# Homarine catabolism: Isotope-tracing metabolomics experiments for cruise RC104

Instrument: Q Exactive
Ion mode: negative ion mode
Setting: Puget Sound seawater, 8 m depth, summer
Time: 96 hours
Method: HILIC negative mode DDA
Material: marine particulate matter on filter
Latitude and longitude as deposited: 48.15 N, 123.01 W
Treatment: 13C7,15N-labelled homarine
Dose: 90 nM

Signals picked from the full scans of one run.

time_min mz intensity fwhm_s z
4.83 188.9045 3.5e4 12 -
4.83 186.0775 2.5e4 10 -
4.83 121.0395 1.7e4 16 -
4.83 278.1141 1.5e4 17 -
4.85 92.0240 6.3e4 11 -
4.85 145.0508 6.1e4 5 -
4.85 120.0554 5.2e4 5 -
4.85 134.0347 4.7e4 21 -
4.85 123.0551 4.4e4 12 -
4.85 130.0398 4.2e4 17 -
4.85 173.0445 3.4e4 32 -
4.85 148.0505 3.4e4 16 -
4.85 124.0503 2.9e4 11 -
4.85 171.0667 2.7e4 18 -
4.85 147.0664 2.3e4 9 -
4.85 159.0664 2.1e4 13 -
4.85 61.0057 1.7e4 28 -
4.85 175.0615 1.7e4 22 -
4.85 94.9124 1.5e4 20 -
4.85 96.9104 1.5e4 17 -
4.88 97.0393 3.2e4 19 -
4.88 329.0848 1.3e4 14 -
4.90 211.8819 3.1e4 55 -
4.90 207.9442 2.9e4 12 -
4.92 188.5609 1.8e4 17 -
4.92 224.8026 1.5e4 18 -
4.94 61.9829 2.8e4 13 -
4.97 129.0181 3.8e4 41 -
4.97 215.8368 3.8e4 15 -
4.99 141.0002 7.7e4 61 -
4.99 316.7386 3.1e4 56 -
4.99 189.0671 2.9e4 45 -
4.99 61.0256 2.1e4 94 -
5.01 160.0141 1.5e4 13 -
5.03 132.0555 1.1e5 5 -
5.03 120.0554 8.0e4 5 -
5.03 145.0508 7.8e4 9 -
5.03 133.0505 4.8e4 7 -
5.03 131.0350 4.6e4 10 -
5.03 124.0503 4.4e4 15 -
5.03 231.9428 4.1e4 37 -
5.03 111.0550 3.8e4 19 -
5.03 211.9113 3.4e4 24 -
5.03 316.9206 3.2e4 28 -
5.03 157.0509 2.9e4 19 -
5.03 147.0664 2.9e4 9 -
5.03 111.0186 2.3e4 21 -
5.03 273.0759 1.9e4 12 -
5.03 61.0088 1.5e4 12 -
5.05 61.0141 3.1e4 20 -
5.05 245.8944 2.3e4 10 -
5.05 61.0017 2.3e4 16 -
5.05 401.8981 2.2e4 25 -
5.05 137.0344 1.6e4 15 -
5.07 117.9274 1.7e4 9 -
5.09 61.0003 1.0e5 7 -
5.09 243.8988 3.7e4 12 -
5.09 215.9929 2.1e4 161 -
5.09 248.8931 1.9e4 9 -
5.12 101.9795 3.5e4 67 -
5.12 167.9515 2.2e4 59 -
5.12 235.9531 1.9e4 22 -
5.12 112.9842 1.4e4 18 -
5.14 261.9591 2.0e4 34 -
5.14 241.8984 1.5e4 13 -
5.16 135.0430 7.9e4 25 -
5.16 166.0167 2.4e4 13 -
5.16 212.1234 1.7e4 21 -
5.16 123.0187 1.3e4 15 -
5.18 92.0240 8.7e4 9 -
5.18 92.9999 5.2e4 22 -
5.18 133.0508 3.1e4 9 -
5.18 163.0614 2.2e4 10 -
5.18 212.1224 2.0e4 87 -
5.18 161.9125 1.8e4 42 -
5.20 61.9901 7.9e4 42 -
5.20 211.2783 4.0e4 23 -
5.20 188.9045 2.3e4 19 -
5.24 166.0169 2.7e4 20 -
5.24 61.9794 2.3e4 17 -
5.24 125.8989 1.8e4 16 -
5.26 61.9839 8.3e4 10 -
5.26 61.8611 2.0e4 10 -
5.26 61.9919 1.8e4 34 -
5.26 211.0667 1.7e4 6 -
5.26 337.3304 1.5e4 7 -
5.28 244.1298 4.0e4 100 -
5.28 61.9613 2.6e4 20 -
5.28 61.0012 2.2e4 8 -
5.28 219.0502 1.5e4 31 -
5.28 94.9734 1.4e4 10 -
5.30 61.0167 9.7e4 8 -
5.30 141.0002 7.6e4 25 -
5.32 212.0547 9.6e4 13 -
5.32 207.0867 3.0e4 31 -
5.32 156.9953 1.4e4 10 -
5.34 210.9492 8.7e4 21 -
5.34 311.1683 2.7e4 124 -
5.34 140.9644 1.8e4 16 -
5.37 145.0508 7.4e4 9 -
